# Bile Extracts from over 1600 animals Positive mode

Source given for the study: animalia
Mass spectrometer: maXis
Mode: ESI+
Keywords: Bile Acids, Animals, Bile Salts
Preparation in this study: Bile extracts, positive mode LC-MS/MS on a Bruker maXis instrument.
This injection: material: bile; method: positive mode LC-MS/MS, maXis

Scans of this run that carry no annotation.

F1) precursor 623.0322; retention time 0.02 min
393.970; 23
413.981; 14
415.971; 16
455.986; 22
475.993; 27
477.988; 40
540.007; 96
541.009; 15
558.018; 33
623.031; 100

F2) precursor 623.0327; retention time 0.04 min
331.954; 12
393.971; 19
413.975; 12
415.971; 13
455.986; 21
475.993; 22
477.987; 38
540.006; 100
558.016; 31
623.032; 92

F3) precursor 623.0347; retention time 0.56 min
393.966; 20
413.976; 12
415.971; 15
455.989; 18
475.993; 23
477.987; 38
540.005; 100
541.009; 16
558.015; 29
623.031; 77

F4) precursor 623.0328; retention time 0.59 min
331.954; 12
393.971; 21
413.977; 14
455.990; 18
475.998; 18
477.989; 36
540.006; 100
541.013; 11
558.017; 28
623.030; 87

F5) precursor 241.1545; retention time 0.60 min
110.027; 4
124.078; 6
126.062; 9
127.049; 8
144.107; 8
152.036; 4
167.083; 4
196.069; 4
196.098; 18
241.155; 100

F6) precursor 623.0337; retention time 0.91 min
393.971; 24
413.978; 15
415.971; 13
455.987; 19
475.992; 26
477.991; 36
540.006; 100
541.006; 12
558.017; 34
623.031; 90

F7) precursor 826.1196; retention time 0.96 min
146.066; 5
188.041; 9
188.070; 80
205.079; 12
205.099; 15
206.078; 5
621.968; 31
622.026; 100
623.001; 24
624.004; 5

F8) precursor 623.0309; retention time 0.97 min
331.953; 13
393.969; 22
413.978; 15
415.970; 13
455.988; 24
475.993; 26
477.990; 42
540.007; 100
558.019; 34
623.032; 90

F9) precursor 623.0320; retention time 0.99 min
393.972; 25
413.977; 18
415.970; 17
455.990; 25
475.995; 29
477.989; 43
540.006; 100
541.011; 14
558.019; 31
623.032; 97

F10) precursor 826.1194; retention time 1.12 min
146.057; 14
147.067; 11
188.073; 65
189.082; 11
205.060; 7
205.104; 12
269.065; 6
622.027; 100
623.042; 16
624.059; 7

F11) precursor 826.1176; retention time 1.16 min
188.032; 5
188.071; 36
189.078; 8
203.044; 5
205.082; 5
205.105; 5
622.028; 100
623.016; 11
623.037; 12
624.038; 5

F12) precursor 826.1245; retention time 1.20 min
146.060; 10
152.037; 4
188.034; 5
188.071; 47
189.068; 5
205.096; 16
621.887; 4
622.030; 100
623.025; 9
643.988; 5

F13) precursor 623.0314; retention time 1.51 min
331.952; 13
393.970; 25
413.978; 15
415.970; 15
455.987; 20
475.993; 21
477.989; 41
540.006; 100
558.017; 34
623.031; 87

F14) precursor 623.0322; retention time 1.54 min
331.953; 13
393.970; 23
413.978; 14
415.971; 15
455.988; 22
475.994; 20
477.987; 40
540.006; 100
558.019; 31
623.032; 92

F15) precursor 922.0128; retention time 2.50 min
226.030; 5
301.070; 100
302.080; 17
303.073; 7
323.030; 5
336.073; 4
527.177; 4
922.020; 45

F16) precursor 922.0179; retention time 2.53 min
224.110; 3
301.072; 100
302.076; 23
414.161; 3
593.195; 3
644.005; 3
644.033; 4
647.204; 2
817.386; 3

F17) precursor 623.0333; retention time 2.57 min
393.969; 21
413.972; 15
415.975; 15
455.990; 21
475.992; 23
477.990; 42
540.005; 100
541.010; 13
558.019; 34
623.033; 84

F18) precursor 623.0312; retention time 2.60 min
393.969; 23
413.976; 16
415.972; 15
455.985; 20
475.993; 22
477.989; 39
540.007; 100
541.009; 13
558.020; 30
623.032; 80

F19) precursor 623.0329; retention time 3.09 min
331.955; 13
393.968; 24
413.978; 16
415.971; 12
455.989; 19
475.993; 24
477.989; 39
540.005; 100
558.016; 37
623.031; 95

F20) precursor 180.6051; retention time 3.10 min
124.086; 24
130.089; 17
135.093; 39
136.092; 24
137.108; 100
138.112; 32
149.104; 18
160.089; 34
163.123; 65
164.129; 43

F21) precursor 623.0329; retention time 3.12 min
393.971; 20
413.976; 15
415.973; 17
455.985; 22
475.995; 22
477.989; 42
540.005; 94
541.008; 12
558.018; 31
623.032; 100

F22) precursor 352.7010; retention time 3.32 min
120.079; 15
130.090; 17
136.077; 100
147.115; 25
157.098; 26
226.157; 22
244.165; 81
249.158; 34
331.183; 16
341.178; 17

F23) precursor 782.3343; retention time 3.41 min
208.063; 62
288.128; 84
335.233; 86
351.232; 44
369.240; 35
460.249; 100
476.247; 36
478.258; 87
494.253; 64
512.267; 81

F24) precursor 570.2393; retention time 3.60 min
126.025; 8
148.002; 10
215.144; 8
226.121; 9
227.103; 10
229.112; 8
534.223; 16
552.225; 13
568.224; 9
570.240; 100

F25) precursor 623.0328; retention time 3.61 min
351.959; 12
393.970; 25
413.975; 16
415.974; 13
455.987; 23
475.994; 24
477.990; 41
540.006; 100
558.015; 30
623.032; 81

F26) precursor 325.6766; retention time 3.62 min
108.016; 18
110.070; 16
120.083; 13
126.023; 100
129.100; 30
197.105; 10
215.122; 13
225.117; 10
233.040; 19
251.053; 11

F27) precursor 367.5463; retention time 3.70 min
98.063; 11
110.072; 8
126.013; 7
129.108; 12
136.078; 100
147.115; 7
217.133; 8
235.145; 20
244.170; 12
272.173; 7

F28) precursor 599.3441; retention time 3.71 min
129.107; 11
212.138; 9
225.124; 9
226.168; 9
454.298; 8
472.344; 100
473.349; 30
474.335; 35
581.326; 19
599.344; 25

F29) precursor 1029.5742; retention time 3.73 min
335.236; 20
460.250; 32
462.265; 100
463.268; 29
478.262; 68
479.266; 22
480.278; 77
481.277; 25
496.273; 70
497.276; 23

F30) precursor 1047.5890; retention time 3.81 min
337.251; 14
460.251; 42
462.266; 100
463.270; 29
478.261; 62
479.265; 19
480.275; 35
496.272; 44
498.284; 21
514.284; 31

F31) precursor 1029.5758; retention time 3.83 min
335.236; 14
460.250; 45
461.254; 14
462.265; 48
478.261; 100
479.265; 29
480.273; 29
496.271; 37
498.284; 19
514.282; 48

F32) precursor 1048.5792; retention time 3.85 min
460.251; 21
462.265; 100
463.270; 28
478.261; 56
479.266; 19
480.275; 56
481.275; 15
496.274; 16
498.288; 34
514.284; 24

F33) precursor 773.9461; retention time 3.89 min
337.252; 15
462.266; 100
463.269; 30
464.268; 8
480.276; 42
481.279; 12
482.277; 4
498.286; 28
499.289; 8
516.297; 11

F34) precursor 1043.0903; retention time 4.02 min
462.265; 80
463.269; 27
480.276; 80
498.288; 84
499.294; 25
516.298; 61
538.281; 100
539.286; 31
1031.599; 54
1032.598; 32

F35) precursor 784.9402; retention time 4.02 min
337.249; 13
462.268; 100
463.269; 26
480.277; 37
481.277; 12
498.291; 19
502.258; 11
520.271; 24
538.280; 88
539.286; 31

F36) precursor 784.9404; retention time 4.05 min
337.250; 17
462.266; 93
463.267; 22
480.275; 35
481.282; 14
498.285; 20
520.272; 21
538.280; 100
539.283; 30
540.284; 14

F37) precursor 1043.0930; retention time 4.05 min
462.266; 72
463.266; 22
480.277; 73
498.288; 71
499.291; 27
516.299; 53
538.280; 100
539.284; 34
1031.594; 48
1032.598; 34

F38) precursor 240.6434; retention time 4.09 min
108.013; 16
126.024; 100
145.102; 24
159.122; 13
163.042; 22
185.135; 17
197.131; 13
201.163; 14
209.135; 18
213.162; 16

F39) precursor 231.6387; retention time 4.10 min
107.086; 11
108.016; 14
126.023; 100
133.103; 11
145.100; 14
173.138; 11
185.134; 13
199.148; 15
211.149; 11
213.164; 16

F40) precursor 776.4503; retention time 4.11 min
337.251; 17
338.254; 5
462.266; 100
463.269; 32
464.266; 9
480.276; 41
481.279; 14
498.286; 26
499.290; 9
516.297; 10

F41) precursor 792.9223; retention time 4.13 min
337.250; 18
462.265; 100
463.271; 26
464.259; 8
480.280; 30
481.283; 9
498.291; 17
500.211; 11
518.225; 7
538.285; 15

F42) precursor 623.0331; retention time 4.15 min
331.952; 12
393.970; 23
413.977; 14
415.972; 13
455.987; 23
475.992; 24
477.988; 38
540.007; 100
558.017; 34
623.031; 93

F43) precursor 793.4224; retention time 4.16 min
337.255; 29
462.265; 100
463.273; 27
464.273; 10
480.276; 29
481.283; 8
498.281; 12
520.270; 8
538.281; 15
554.243; 7

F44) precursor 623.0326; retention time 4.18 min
393.970; 24
413.977; 17
415.973; 15
455.988; 22
475.995; 24
477.989; 41
540.007; 100
541.009; 14
558.015; 35
623.032; 99

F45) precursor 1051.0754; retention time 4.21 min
462.267; 70
463.271; 26
480.275; 56
481.284; 19
498.287; 62
499.293; 24
516.296; 41
538.283; 100
539.283; 25
1031.598; 26

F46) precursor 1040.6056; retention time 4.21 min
462.265; 63
480.276; 60
481.281; 22
498.289; 81
499.290; 21
516.299; 47
538.281; 100
539.285; 29
1031.600; 45
1032.597; 26

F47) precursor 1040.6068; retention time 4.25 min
462.267; 64
463.274; 18
480.276; 64
498.289; 66
499.288; 24
516.294; 43
538.281; 100
539.285; 26
1031.596; 48
1032.603; 27

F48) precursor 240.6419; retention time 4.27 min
117.070; 12
126.024; 100
143.090; 14
145.104; 22
157.103; 14
159.119; 15
185.136; 15
197.134; 16
199.148; 14
237.165; 13

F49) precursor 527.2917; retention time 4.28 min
148.004; 46
319.244; 18
337.251; 40
395.254; 26
413.269; 33
462.267; 100
463.269; 25
484.244; 39
502.258; 40
520.270; 36

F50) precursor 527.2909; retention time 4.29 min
148.004; 65
319.249; 23
337.251; 46
395.256; 27
413.263; 30
462.266; 100
463.271; 35
484.246; 45
502.254; 47
520.275; 31

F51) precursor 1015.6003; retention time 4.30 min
337.254; 17
462.266; 100
463.274; 24
464.269; 15
480.277; 33
481.282; 15
498.293; 27
499.297; 8
516.294; 7
538.274; 3

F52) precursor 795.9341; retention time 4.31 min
337.255; 18
462.267; 100
463.272; 35
464.261; 15
480.281; 26
500.212; 14
520.271; 16
538.281; 64
539.280; 16
560.261; 19

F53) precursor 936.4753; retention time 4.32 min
298.105; 15
385.152; 23
386.149; 5
403.163; 100
404.166; 24
405.169; 7
421.173; 5
422.178; 5
462.266; 12
480.273; 7

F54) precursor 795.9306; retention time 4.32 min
337.250; 22
462.266; 100
463.269; 35
480.276; 29
498.291; 17
500.218; 13
520.266; 18
538.283; 59
539.285; 21
560.261; 20

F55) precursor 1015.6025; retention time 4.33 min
337.250; 17
462.266; 100
463.272; 30
464.271; 17
480.281; 60
481.278; 12
482.275; 6
498.283; 30
499.292; 13
538.278; 8

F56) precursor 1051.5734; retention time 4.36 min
462.267; 68
463.272; 19
480.279; 34
498.291; 24
499.289; 13
516.293; 14
520.265; 20
538.282; 100
539.286; 31
560.269; 9

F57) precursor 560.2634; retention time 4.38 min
157.096; 6
227.178; 5
254.194; 4
379.298; 6
396.297; 5
477.327; 5
554.245; 8
555.227; 4
558.242; 8
560.260; 100

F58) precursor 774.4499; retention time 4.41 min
337.249; 14
338.255; 7
462.269; 100
463.271; 24
464.262; 9
480.282; 31
481.278; 13
498.290; 29
499.291; 11
516.290; 7

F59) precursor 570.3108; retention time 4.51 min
126.024; 71
236.060; 68
251.179; 73
319.241; 50
335.233; 70
473.321; 61
500.283; 100
516.275; 65
518.291; 82
520.311; 52

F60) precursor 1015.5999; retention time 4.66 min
337.251; 15
462.267; 97
463.271; 31
464.283; 100
465.286; 28
480.276; 44
481.280; 14
482.294; 18
498.286; 23
522.286; 17

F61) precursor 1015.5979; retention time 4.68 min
337.250; 14
462.268; 100
463.268; 30
464.281; 64
465.285; 17
480.279; 36
481.278; 11
482.290; 12
498.286; 18
522.283; 10

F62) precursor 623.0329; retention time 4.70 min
393.970; 22
413.977; 16
415.974; 16
455.988; 21
475.993; 22
477.990; 42
540.006; 100
541.005; 14
558.015; 35
623.032; 97

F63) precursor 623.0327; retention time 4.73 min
393.970; 19
413.976; 12
415.973; 14
455.985; 17
475.994; 22
477.989; 34
540.006; 100
541.008; 12
558.017; 30
623.032; 92

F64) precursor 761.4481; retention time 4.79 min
397.270; 10
462.261; 9
464.281; 100
465.287; 32
466.289; 10
482.295; 10
500.307; 12
504.279; 24
522.285; 56
523.289; 21

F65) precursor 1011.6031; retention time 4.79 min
462.266; 56
464.279; 100
480.277; 42
482.293; 49
498.289; 51
500.307; 71
501.312; 18
516.296; 19
522.279; 32
523.292; 17

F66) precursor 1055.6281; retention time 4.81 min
464.279; 18
502.297; 100
503.301; 39
504.299; 14
520.309; 58
521.312; 17
522.285; 16
538.317; 42
539.315; 11
556.329; 35

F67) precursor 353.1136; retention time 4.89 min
149.024; 31
177.058; 26
186.008; 18
195.013; 100
204.021; 55
209.030; 26
219.176; 14
223.045; 23
241.003; 15
269.035; 21

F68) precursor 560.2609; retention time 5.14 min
145.103; 11
148.004; 24
184.069; 13
201.165; 7
227.179; 7
245.052; 10
339.260; 6
504.318; 9
526.256; 7
560.265; 100

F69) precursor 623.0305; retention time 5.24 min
331.952; 14
393.969; 26
413.974; 14
415.973; 16
455.984; 25
475.993; 25
477.991; 42
540.007; 100
558.017; 41
623.031; 95

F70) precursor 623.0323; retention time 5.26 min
331.954; 15
393.970; 26
413.976; 18
415.971; 18
455.988; 22
475.996; 24
477.988; 33
540.004; 100
558.017; 24
623.033; 83

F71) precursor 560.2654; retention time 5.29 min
142.922; 5
142.938; 11
148.001; 11
199.148; 5
337.126; 4
523.292; 4
525.279; 4
525.324; 5
558.251; 7
560.265; 100

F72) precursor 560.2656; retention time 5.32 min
126.024; 8
142.943; 9
148.003; 26
159.127; 6
524.224; 6
526.306; 11
528.317; 7
544.314; 7
558.234; 6
560.265; 100

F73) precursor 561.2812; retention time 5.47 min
142.939; 69
148.003; 49
243.234; 11
505.224; 14
526.303; 9
528.275; 14
528.314; 13
544.299; 20
559.239; 12
561.279; 100

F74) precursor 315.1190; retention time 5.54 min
118.094; 27
172.124; 25
185.039; 23
245.091; 25
255.122; 24
259.054; 41
260.067; 25
272.994; 29
273.032; 100
296.275; 32

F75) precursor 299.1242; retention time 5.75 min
105.070; 3
107.089; 2
130.164; 4
203.116; 2
217.156; 3
243.062; 9
279.071; 3
283.037; 3
297.320; 17
299.124; 100

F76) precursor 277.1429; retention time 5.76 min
115.053; 2
128.064; 2
129.072; 4
141.072; 6
155.054; 2
185.060; 31
186.064; 4
203.071; 100
204.075; 13
221.083; 2

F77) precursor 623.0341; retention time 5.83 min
331.956; 13
393.973; 23
413.973; 16
415.972; 16
455.985; 25
475.992; 22
477.990; 34
540.004; 95
558.017; 31
623.033; 100

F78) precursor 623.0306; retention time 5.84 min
331.954; 13
393.970; 23
415.972; 17
455.987; 16
475.997; 17
477.991; 40
540.008; 93
541.014; 16
558.020; 40
623.033; 100

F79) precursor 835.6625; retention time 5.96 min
355.056; 7
364.061; 34
373.065; 22
509.086; 100
509.589; 67
510.089; 22
518.092; 50
518.594; 30
519.094; 11
529.600; 9

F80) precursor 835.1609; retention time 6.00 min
355.056; 8
364.062; 33
373.066; 26
509.086; 100
509.588; 63
510.090; 19
518.093; 50
518.594; 30
519.093; 10
529.600; 14

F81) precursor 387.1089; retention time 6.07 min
152.063; 4
153.071; 11
171.081; 3
229.102; 4
233.036; 18
251.045; 9
327.077; 100
328.080; 18
343.024; 3
349.060; 4

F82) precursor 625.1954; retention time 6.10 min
245.078; 19
299.125; 100
300.127; 14
349.058; 13
477.992; 6
540.007; 16
541.000; 6
558.015; 7
622.029; 99
623.033; 32

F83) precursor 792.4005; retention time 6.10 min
173.021; 19
292.299; 100
293.303; 28
310.308; 47
327.285; 23
423.280; 29
446.303; 29
464.312; 88
465.318; 32
466.325; 26

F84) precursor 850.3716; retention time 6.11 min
155.012; 11
173.021; 8
184.072; 5
242.042; 6
265.244; 6
339.288; 100
340.291; 26
352.278; 10
419.251; 7
524.288; 7

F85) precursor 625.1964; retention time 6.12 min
245.078; 29
299.124; 80
300.129; 18
349.057; 10
477.988; 8
540.009; 17
541.007; 5
558.018; 6
622.028; 100
623.035; 36

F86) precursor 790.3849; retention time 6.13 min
184.073; 13
292.299; 100
293.301; 21
310.309; 41
311.314; 9
390.275; 13
446.303; 26
447.307; 6
464.312; 73
465.315; 13

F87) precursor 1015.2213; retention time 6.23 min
349.058; 100
350.061; 23
351.066; 2
363.074; 83
364.078; 17
365.085; 2
367.068; 5
381.089; 3
390.084; 2
404.104; 1

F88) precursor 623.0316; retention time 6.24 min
299.123; 17
393.969; 27
413.973; 18
415.971; 17
455.987; 23
475.996; 24
477.984; 41
540.006; 100
558.019; 31
623.032; 93

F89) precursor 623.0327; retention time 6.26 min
299.126; 12
393.969; 20
413.973; 17
455.988; 20
475.992; 22
477.987; 39
540.005; 100
541.006; 13
558.019; 26
623.032; 75

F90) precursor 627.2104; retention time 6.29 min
301.140; 100
302.143; 20
303.146; 2
319.150; 1
327.078; 1
349.058; 15
350.060; 3

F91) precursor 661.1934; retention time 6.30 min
175.107; 8
184.075; 21
301.137; 7
327.080; 6
335.124; 100
336.129; 28
337.130; 7
349.059; 6
385.195; 16
477.235; 7

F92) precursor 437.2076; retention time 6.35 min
195.013; 31
241.003; 34
259.012; 14
271.085; 23
297.063; 100
315.076; 42
353.124; 34
371.006; 20
409.189; 33
427.068; 16

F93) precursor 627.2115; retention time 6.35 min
301.140; 100
302.143; 16
303.146; 2
319.154; 1
328.080; 1
349.060; 14
350.064; 3
367.076; 1
624.034; 1

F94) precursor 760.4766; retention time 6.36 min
155.013; 3
184.074; 3
216.064; 4
310.311; 8
341.303; 100
342.306; 23
421.268; 5
464.311; 7
482.323; 15
483.321; 5

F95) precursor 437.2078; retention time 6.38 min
195.014; 19
241.001; 34
271.082; 22
283.082; 17
297.064; 100
315.075; 35
353.128; 45
371.005; 20
409.188; 20
427.060; 15

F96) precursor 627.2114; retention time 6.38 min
301.140; 100
302.142; 19
303.146; 2
342.167; 1
349.059; 15
350.063; 3
367.069; 1

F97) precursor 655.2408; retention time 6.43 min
149.026; 3
233.034; 2
301.141; 100
302.143; 12
303.148; 2
327.077; 23
328.083; 5
377.035; 2
377.086; 24
378.091; 4

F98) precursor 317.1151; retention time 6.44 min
149.051; 11
167.063; 24
215.026; 28
240.999; 15
253.068; 14
259.016; 18
271.085; 100
279.058; 11
297.062; 61
315.074; 18

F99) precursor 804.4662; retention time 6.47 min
106.052; 5
155.012; 13
173.022; 6
260.053; 5
341.304; 100
342.307; 22
354.298; 8
421.270; 18
508.300; 4
526.312; 6

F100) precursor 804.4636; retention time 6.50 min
155.011; 12
173.020; 7
184.074; 6
260.052; 5
267.265; 6
341.303; 100
342.307; 25
354.298; 9
421.268; 15
526.312; 5
